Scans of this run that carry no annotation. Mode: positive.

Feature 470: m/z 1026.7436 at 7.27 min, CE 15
110.070 = 2257
120.082 = 2935
138.055 = 10000
158.920 = 5796
204.086 = 2440
240.197 = 2927
313.286 = 4729
684.647 = 2043
748.832 = 4607
766.047 = 3472
799.227 = 2455
810.649 = 7075
835.617 = 2471
849.515 = 3354

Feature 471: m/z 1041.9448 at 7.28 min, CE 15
126.055 = 10000
138.056 = 9146
204.087 = 5381
215.138 = 3279
377.149 = 3682
649.179 = 5991
673.510 = 3926
742.382 = 3870
795.236 = 5947
798.423 = 3481
799.577 = 3440
807.856 = 3845
827.955 = 3481
830.304 = 5830

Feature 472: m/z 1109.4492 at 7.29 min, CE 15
116.087 = 10000
138.056 = 4624
168.064 = 4744
366.142 = 5566
440.184 = 5171
673.226 = 3806
742.065 = 4729
745.397 = 3708
745.883 = 3743
755.715 = 4456
768.927 = 4729
796.678 = 4150
836.017 = 6157
843.756 = 3538

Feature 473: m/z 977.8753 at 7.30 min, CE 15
120.081 = 6025
129.102 = 3093
138.055 = 3279
188.836 = 10000
366.144 = 2769
676.557 = 2827
738.382 = 2747
766.893 = 4260
783.224 = 3147
803.582 = 4988
810.792 = 2986
811.949 = 2854
839.638 = 2800
841.020 = 4426

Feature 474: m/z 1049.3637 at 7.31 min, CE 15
138.055 = 10000
199.069 = 2410
204.085 = 4094
366.138 = 3684
742.042 = 2466
761.221 = 3796
762.059 = 2632
773.411 = 3186
785.519 = 2715
794.833 = 2825
795.327 = 3796
824.875 = 5127
825.248 = 2771
830.777 = 2659

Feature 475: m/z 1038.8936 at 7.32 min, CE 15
120.082 = 8027
126.058 = 3232
138.055 = 6567
188.925 = 10000
204.089 = 2886
366.138 = 3772
700.748 = 2822
725.707 = 3381
740.006 = 2576
742.392 = 2639
757.401 = 4080
784.754 = 2852
802.868 = 2639
838.069 = 3711

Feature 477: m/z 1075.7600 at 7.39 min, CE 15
138.056 = 5425
168.068 = 10000
204.087 = 7261
610.747 = 4041
671.055 = 5181
715.785 = 4570
742.224 = 3386
759.738 = 5674
765.404 = 5552
772.002 = 3958
796.421 = 3835
798.254 = 3386
798.836 = 5796
819.013 = 3918

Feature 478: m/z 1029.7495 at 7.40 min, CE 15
126.055 = 3071
138.056 = 9214
143.862 = 10000
168.068 = 3223
186.077 = 3040
290.088 = 3333
673.228 = 2764
713.355 = 3005
717.797 = 3594
733.511 = 3398
799.430 = 3726
836.608 = 5063
841.554 = 4968
841.934 = 2744

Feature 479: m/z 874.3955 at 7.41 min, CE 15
120.082 = 3977
201.084 = 3884
660.516 = 3667
698.045 = 3953
736.874 = 4048
744.815 = 4570
762.865 = 4570
768.969 = 6143
772.059 = 3809
789.579 = 4094
789.668 = 3762
798.860 = 10000
830.417 = 3762
842.021 = 4380

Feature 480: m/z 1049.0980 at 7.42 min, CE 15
126.058 = 4224
138.056 = 8652
186.078 = 6147
204.087 = 5879
576.250 = 4221
654.440 = 5869
743.769 = 4817
745.397 = 10000
797.951 = 7158
798.629 = 5229
816.373 = 5962
824.439 = 5415
834.140 = 6929
848.572 = 3806

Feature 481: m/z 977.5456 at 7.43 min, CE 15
110.071 = 6699
120.081 = 6333
129.105 = 4360
138.057 = 5654
204.085 = 3865
366.141 = 8042
646.019 = 4019
702.633 = 3738
726.048 = 10000
745.400 = 7803
745.549 = 3738
760.063 = 5605
798.814 = 5933
848.884 = 5376

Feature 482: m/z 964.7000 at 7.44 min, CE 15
120.081 = 3628
126.055 = 4343
129.103 = 6685
138.056 = 7095
398.228 = 3472
560.277 = 5234
661.010 = 4819
746.971 = 4561
749.675 = 4612
772.400 = 4404
800.639 = 3574
806.223 = 5024
815.271 = 3523
830.352 = 10000

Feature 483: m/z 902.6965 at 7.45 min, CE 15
121.030 = 3938
159.090 = 4673
222.128 = 2974
710.328 = 3013
715.748 = 3167
732.167 = 4016
775.208 = 4517
802.423 = 10000
811.452 = 3823
832.987 = 7183
836.573 = 5366
837.954 = 7568
840.096 = 3088
842.446 = 3474

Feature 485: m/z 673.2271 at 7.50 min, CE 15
126.056 = 1205
138.053 = 3193
138.057 = 4758
151.040 = 2260
168.065 = 1115
204.088 = 1175
214.072 = 1597
215.054 = 1054
272.072 = 1085
276.345 = 10000
286.106 = 1115
290.081 = 1234
290.088 = 1326
524.714 = 1355

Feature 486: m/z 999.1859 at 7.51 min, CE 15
120.082 = 2568
129.105 = 3188
138.055 = 2551
446.749 = 10000
527.484 = 2098
619.326 = 1934
733.451 = 1914
773.438 = 2078
794.160 = 1790
798.244 = 1954
815.647 = 2428
816.876 = 2922
819.331 = 3643
840.449 = 4404

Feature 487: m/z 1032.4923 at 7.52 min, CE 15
110.071 = 3308
126.053 = 3926
126.057 = 4939
138.052 = 3364
138.057 = 7271
168.067 = 10000
204.085 = 8213
656.680 = 4905
735.846 = 3428
745.620 = 6558
746.226 = 4373
791.921 = 3901
794.467 = 4077
798.829 = 5024

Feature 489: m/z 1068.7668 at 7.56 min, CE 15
129.101 = 4900
136.077 = 6216
138.057 = 10000
197.131 = 4028
204.088 = 4170
366.139 = 8198
447.740 = 5938
632.700 = 4521
665.485 = 5371
697.854 = 4946
771.397 = 4170
792.425 = 3958
814.747 = 5156
834.806 = 4028

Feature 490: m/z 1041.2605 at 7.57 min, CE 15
290.085 = 2474
410.243 = 2494
519.213 = 1864
569.623 = 2474
669.116 = 3491
729.385 = 10000
729.855 = 1694
742.208 = 2847
746.556 = 3457
756.813 = 3423
772.135 = 2305
784.379 = 1898
798.842 = 4915
799.022 = 5625

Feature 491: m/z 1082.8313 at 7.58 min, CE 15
125.025 = 2446
138.055 = 10000
168.066 = 2751
182.094 = 2217
665.835 = 2944
745.385 = 2485
745.713 = 3823
796.691 = 3289
798.439 = 2256
815.434 = 2141
824.822 = 3594
839.091 = 2294
842.044 = 2485
842.655 = 2256

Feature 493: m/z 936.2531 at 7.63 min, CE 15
138.057 = 4248
168.072 = 2072
186.077 = 2207
219.892 = 10000
221.128 = 3379
265.247 = 7466
742.246 = 2426
742.730 = 2751
753.984 = 4905
766.287 = 2426
782.720 = 2371
816.503 = 2452
826.738 = 2426
840.424 = 3596

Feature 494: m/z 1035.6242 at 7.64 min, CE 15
129.102 = 3630
138.055 = 9468
366.137 = 3630
623.269 = 4014
649.002 = 3296
720.885 = 8169
755.051 = 3345
770.438 = 3823
788.671 = 4299
798.432 = 10000
800.843 = 3105
832.294 = 3728
837.390 = 4109
843.153 = 5400

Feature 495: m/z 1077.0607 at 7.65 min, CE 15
138.056 = 10000
168.065 = 3728
583.271 = 5142
635.289 = 3333
703.571 = 3447
726.424 = 3784
742.894 = 4915
767.860 = 3333
781.631 = 4858
816.930 = 3447
817.236 = 3616
832.640 = 3560
839.443 = 3389
842.255 = 5479

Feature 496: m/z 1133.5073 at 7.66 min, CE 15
120.079 = 2190
138.055 = 5479
265.813 = 10000
530.742 = 3428
606.909 = 3096
674.843 = 5239
734.959 = 3096
742.910 = 2285
787.690 = 2715
795.759 = 3857
797.907 = 3333
804.452 = 2524
823.601 = 3428
849.833 = 3713

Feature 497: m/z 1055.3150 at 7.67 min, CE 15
138.055 = 10000
197.048 = 2712
393.885 = 3452
613.859 = 3008
633.761 = 7891
703.844 = 2615
745.564 = 8335
746.208 = 2712
757.848 = 2861
786.516 = 3206
799.730 = 4883
814.687 = 3254
820.572 = 3501
848.891 = 5474

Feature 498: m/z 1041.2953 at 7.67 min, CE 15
129.102 = 2612
138.057 = 10000
293.686 = 2798
352.153 = 2576
366.146 = 2651
491.776 = 3284
684.330 = 2500
745.554 = 7949
751.118 = 3284
764.314 = 4663
766.030 = 2576
811.605 = 2612
845.627 = 3694
847.166 = 3396

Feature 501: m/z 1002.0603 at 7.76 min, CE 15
120.081 = 10000
138.055 = 8511
409.210 = 4758
419.246 = 3735
523.277 = 5962
628.951 = 4277
682.881 = 4939
697.873 = 5239
738.549 = 6865
758.625 = 4158
764.230 = 5000
768.129 = 3555
803.095 = 4338
836.525 = 7168

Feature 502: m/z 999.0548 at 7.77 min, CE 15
129.103 = 5640
130.068 = 5938
136.074 = 4299
159.091 = 6768
204.086 = 5112
591.330 = 7593
603.413 = 7520
678.629 = 6919
707.978 = 5864
716.849 = 6841
773.799 = 6465
805.716 = 6392
824.422 = 9023
842.535 = 10000

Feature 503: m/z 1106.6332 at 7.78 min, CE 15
120.081 = 2834
138.057 = 2886
290.087 = 5771
347.205 = 10000
600.257 = 3762
673.918 = 3145
696.871 = 4021
779.409 = 3557
787.931 = 4331
798.639 = 3557
824.667 = 5518
836.190 = 3350
843.677 = 3042
849.844 = 5566

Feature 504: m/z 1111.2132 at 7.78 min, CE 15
126.057 = 3945
136.076 = 3596
138.055 = 8242
168.065 = 10000
355.232 = 2847
576.412 = 2795
689.375 = 5244
690.823 = 3396
745.888 = 3894
762.047 = 2896
784.037 = 3994
807.383 = 3894
831.244 = 3345
839.103 = 3147

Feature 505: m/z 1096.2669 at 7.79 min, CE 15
120.082 = 3032
138.053 = 4802
138.057 = 10000
243.137 = 3130
270.147 = 2385
388.118 = 2335
746.615 = 2534
763.589 = 2783
800.629 = 5068
812.070 = 5469
814.413 = 2583
820.071 = 3877
828.007 = 3279
845.849 = 2534

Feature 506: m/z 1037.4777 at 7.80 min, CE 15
122.958 = 10000
138.055 = 1484
204.086 = 1270
542.267 = 1414
739.431 = 1163
744.886 = 1377
745.558 = 1002
756.004 = 1270
756.558 = 1538
779.583 = 1180
787.820 = 1449
793.441 = 1306
796.427 = 1842
839.700 = 1091

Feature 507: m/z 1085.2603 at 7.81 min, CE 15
120.080 = 8213
138.053 = 9487
144.067 = 5117
168.066 = 9048
290.088 = 5713
593.789 = 7144
610.256 = 5835
718.909 = 5356
742.226 = 10000
751.415 = 8931
778.807 = 6191
796.939 = 7739
831.999 = 5479
847.443 = 5239

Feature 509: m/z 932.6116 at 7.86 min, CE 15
110.072 = 5713
138.053 = 4729
168.068 = 5225
183.073 = 6108
383.208 = 4534
620.329 = 6108
675.348 = 10000
706.846 = 5518
748.369 = 4631
786.463 = 5518
798.962 = 7393
806.411 = 6997
819.783 = 8867
839.903 = 6206

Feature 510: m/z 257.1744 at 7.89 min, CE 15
134.945 = 10000
140.916 = 6069
176.028 = 8213
182.109 = 9644
192.942 = 5356

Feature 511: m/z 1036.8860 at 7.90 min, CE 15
138.057 = 6919
193.141 = 3474
354.219 = 3560
358.838 = 6016
361.679 = 4575
491.271 = 4492
660.382 = 5508
685.116 = 5000
729.723 = 4067
750.638 = 5254
758.419 = 3560
793.412 = 5083
826.395 = 4746
847.458 = 10000

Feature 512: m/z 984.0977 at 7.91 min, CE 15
214.078 = 4270
268.170 = 5171
272.153 = 4607
366.144 = 4719
421.678 = 6069
457.264 = 5059
605.331 = 4382
616.329 = 8877
716.890 = 9214
737.882 = 4944
786.364 = 6406
815.849 = 10000
829.200 = 5396
832.182 = 5508

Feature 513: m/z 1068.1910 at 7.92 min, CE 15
120.078 = 2421
126.054 = 2444
138.056 = 10000
296.126 = 3940
367.156 = 2925
528.779 = 2507
591.315 = 3284
652.334 = 2448
669.339 = 3462
687.378 = 3403
808.421 = 2986
818.435 = 2568
821.959 = 2568
836.829 = 5195

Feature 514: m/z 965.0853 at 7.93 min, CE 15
144.066 = 5571
379.191 = 6431
395.203 = 4919
601.335 = 4841
668.896 = 6113
669.025 = 10000
684.945 = 4285
686.360 = 4443
700.390 = 5000
729.621 = 4048
742.232 = 4443
745.908 = 8335
751.730 = 5161
834.285 = 8413

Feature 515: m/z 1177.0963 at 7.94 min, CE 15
138.055 = 10000
164.083 = 7300
245.127 = 3088
287.066 = 5054
493.921 = 7485
573.797 = 3274
616.179 = 4116
703.373 = 2993
750.058 = 4397
772.391 = 4585
792.727 = 3931
815.732 = 4397
834.935 = 3088
838.663 = 7954

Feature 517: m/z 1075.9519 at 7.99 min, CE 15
142.121 = 1577
191.995 = 10000
479.259 = 2233
601.337 = 1608
687.107 = 3660
742.720 = 3333
745.056 = 3542
769.821 = 1875
799.086 = 2590
814.142 = 1964
821.294 = 2827
844.291 = 2827
848.230 = 2053
848.429 = 1875

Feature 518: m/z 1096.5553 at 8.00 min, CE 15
110.072 = 6416
131.069 = 3901
138.054 = 4958
366.139 = 5283
535.364 = 3821
723.381 = 4878
736.457 = 4797
740.104 = 10000
744.972 = 7236
745.884 = 4634
761.391 = 6665
798.241 = 4553
800.109 = 7559
838.486 = 4473

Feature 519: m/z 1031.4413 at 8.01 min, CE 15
138.053 = 3391
168.068 = 3799
336.388 = 10000
366.135 = 4399
654.036 = 4299
667.888 = 4199
691.539 = 3301
745.388 = 3450
745.580 = 4600
769.770 = 3450
785.936 = 5249
804.790 = 4651
821.590 = 4199
843.922 = 3450

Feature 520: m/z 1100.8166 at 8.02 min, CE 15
138.050 = 3523
298.323 = 3809
465.165 = 5811
593.820 = 10000
618.197 = 5239
653.143 = 8188
685.343 = 4094
748.264 = 7617
766.890 = 8379
793.915 = 4666
799.833 = 5332
808.925 = 3523
815.464 = 3523
844.221 = 7144

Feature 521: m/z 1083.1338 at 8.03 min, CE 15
120.082 = 2935
138.056 = 3892
309.238 = 2993
360.016 = 2935
387.700 = 2395
548.278 = 2395
620.593 = 3113
673.231 = 3113
742.728 = 4072
743.725 = 2576
745.556 = 10000
812.756 = 2754
822.274 = 3594
830.758 = 3354

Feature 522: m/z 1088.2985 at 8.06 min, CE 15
199.039 = 6025
245.134 = 9453
366.148 = 4658
482.271 = 8770
491.755 = 5479
578.176 = 6025
614.345 = 4795
703.778 = 7261
719.356 = 10000
769.817 = 5342
771.226 = 8491
777.073 = 4795
812.735 = 5479
817.746 = 5752

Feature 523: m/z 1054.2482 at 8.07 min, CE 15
126.056 = 8550
138.057 = 5967
168.070 = 8711
194.091 = 5645
324.190 = 7256
636.314 = 7417
657.812 = 6450
664.580 = 6934
697.629 = 7095
721.757 = 9517
745.746 = 10000
771.729 = 7417
827.080 = 8389
842.436 = 7905

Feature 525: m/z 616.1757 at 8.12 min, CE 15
253.968 = 218
371.196 = 327
472.268 = 201
498.148 = 2346
498.160 = 1136
499.153 = 277
512.560 = 327
518.739 = 210
557.161 = 4736
557.171 = 1388
558.161 = 959
558.181 = 534
558.381 = 252
616.175 = 10000

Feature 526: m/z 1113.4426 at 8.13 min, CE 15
172.066 = 4819
205.093 = 5181
243.145 = 4316
364.231 = 8491
392.364 = 3381
542.281 = 3093
591.495 = 6689
608.783 = 2878
633.961 = 3022
731.789 = 4390
745.730 = 4819
818.781 = 4172
825.153 = 10000
849.789 = 3237

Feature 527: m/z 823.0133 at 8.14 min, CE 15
181.061 = 9165
212.149 = 6309
268.141 = 7979
297.155 = 4761
365.964 = 4644
404.894 = 5952
584.326 = 4761
762.804 = 10000
764.730 = 4880
773.405 = 5239
782.757 = 7856
798.078 = 4880
801.947 = 5479
804.911 = 4761

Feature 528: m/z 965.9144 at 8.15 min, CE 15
200.199 = 4961
277.172 = 3970
297.117 = 3816
407.142 = 3816
608.485 = 10000
645.946 = 3970
683.563 = 5039
730.879 = 4810
754.083 = 5571
773.662 = 4734
785.219 = 4734
786.204 = 5112
794.722 = 5420
798.636 = 5190

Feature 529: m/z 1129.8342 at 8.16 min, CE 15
104.053 = 4409
138.055 = 10000
239.155 = 4087
290.092 = 4087
342.173 = 4624
383.188 = 4839
437.513 = 7637
666.255 = 4839
691.989 = 4194
734.865 = 4731
743.108 = 6558
805.348 = 5913
831.071 = 5376
832.368 = 4409

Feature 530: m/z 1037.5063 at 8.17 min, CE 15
138.056 = 5498
154.053 = 4624
202.114 = 5498
388.273 = 4500
523.314 = 4751
617.243 = 4751
624.835 = 5000
713.197 = 10000
730.593 = 6377
735.237 = 5127
762.434 = 6250
798.837 = 6875
822.464 = 5127
837.370 = 4875

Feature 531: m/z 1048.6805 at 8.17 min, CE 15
126.055 = 6177
133.918 = 9854
138.056 = 8384
204.089 = 8467
207.084 = 10000
290.091 = 5146
360.133 = 5000
441.035 = 6470
613.852 = 5000
620.508 = 5439
631.305 = 9263
754.470 = 6177
798.431 = 7500
842.978 = 6470

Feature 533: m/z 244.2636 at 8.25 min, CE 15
163.060 = 4893
171.152 = 3831
244.260 = 10000

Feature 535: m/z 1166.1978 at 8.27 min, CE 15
115.953 = 10000
204.089 = 1160
299.123 = 1092
429.223 = 1126
512.232 = 1912
637.069 = 1058
678.220 = 1024
712.282 = 1160
716.228 = 1058
731.355 = 1365
772.376 = 1433
790.028 = 1194
832.933 = 4539
833.400 = 1058

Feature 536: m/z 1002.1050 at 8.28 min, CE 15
138.056 = 8140
160.139 = 3823
168.066 = 7061
531.735 = 4509
573.846 = 4707
649.837 = 4509
743.352 = 6963
746.065 = 5981
754.026 = 4805
764.143 = 3726
774.378 = 5293
798.431 = 5098
809.461 = 3726
842.442 = 10000

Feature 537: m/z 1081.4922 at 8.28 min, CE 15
204.085 = 7998
272.077 = 3999
290.083 = 10000
460.317 = 5410
552.321 = 4470
611.121 = 4353
614.284 = 5176
668.339 = 4824
683.372 = 4470
728.661 = 7412
773.426 = 9531
838.475 = 7646
840.012 = 4119
842.382 = 7646

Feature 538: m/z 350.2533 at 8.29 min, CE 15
100.036 = 1225
105.071 = 596
115.058 = 629
115.095 = 2218
117.073 = 530
133.106 = 629
143.053 = 520
143.088 = 927
159.209 = 10000
171.122 = 497
177.157 = 927
255.783 = 629

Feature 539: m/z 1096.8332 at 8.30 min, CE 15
138.055 = 1226
231.953 = 10000
366.133 = 1344
524.620 = 2213
587.709 = 1462
598.886 = 1740
601.846 = 1779
631.462 = 2015
643.296 = 1265
668.481 = 1740
745.738 = 6323
751.154 = 1740
759.123 = 3755
795.760 = 4705

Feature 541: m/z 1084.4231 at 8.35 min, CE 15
138.055 = 7598
190.934 = 5068
250.164 = 6001
531.355 = 6533
655.846 = 5601
672.610 = 8267
702.251 = 6265
721.819 = 6665
746.388 = 7334
755.221 = 5864
774.442 = 6934
780.363 = 5200
810.929 = 6265
835.109 = 10000

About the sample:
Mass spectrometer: Waters SYNAPT G2-S
